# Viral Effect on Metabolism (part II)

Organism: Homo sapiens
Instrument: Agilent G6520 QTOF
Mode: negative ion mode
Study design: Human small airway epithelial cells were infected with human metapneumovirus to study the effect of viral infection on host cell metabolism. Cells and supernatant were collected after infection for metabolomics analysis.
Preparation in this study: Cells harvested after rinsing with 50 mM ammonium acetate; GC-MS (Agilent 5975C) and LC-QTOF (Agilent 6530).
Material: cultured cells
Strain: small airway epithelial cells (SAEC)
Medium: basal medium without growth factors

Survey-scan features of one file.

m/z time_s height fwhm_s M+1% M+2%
361.946 647 3.1e3 17 - -
190.010 647 2.9e3 18 - -
434.856 647 2.3e3 43 - -
279.059 647 2.3e3 21 - -
277.087 647 1.4e3 9 - -
444.971 647 1.4e3 24 - -
353.943 647 1.4e3 21 - -
652.792 647 1.3e3 38 - -
492.896 647 1.1e3 8 - -
534.816 647 1.1e3 38 - -
680.953 647 1.1e3 16 - -
458.908 648 3.0e3 34 - -
563.324 648 2.0e3 17 - -
401.936 648 1.9e3 17 - -
598.952 648 1.8e3 24 - -
222.932 648 1.8e3 73 - -
177.985 648 1.7e3 123 - -
242.946 648 1.5e3 8 - -
113.021 648 1.2e3 69 - -
392.862 648 1.2e3 8 - -
377.974 648 1.1e3 16 - -
516.950 649 3.6e3 27 - -
195.084 649 2.2e3 28 - -
218.986 649 2.0e3 48 - -
467.910 649 1.7e3 11 - -
482.871 649 1.7e3 23 - -
419.044 649 1.6e3 12 - -
410.899 649 1.4e3 10 - -
556.794 649 1.3e3 43 - -
507.901 649 1.3e3 6 - -
443.944 649 1.2e3 8 - -
492.900 649 1.1e3 39 - -
606.363 649 1.0e3 19 - -
99.006 650 3.6e3 54 - -
289.073 650 2.9e3 145 - -
272.012 650 2.1e3 18 - -
540.821 650 2.0e3 35 - -
201.026 650 1.3e3 8 - -
60.018 650 1.3e3 71 - -
354.857 650 1.2e3 72 - -
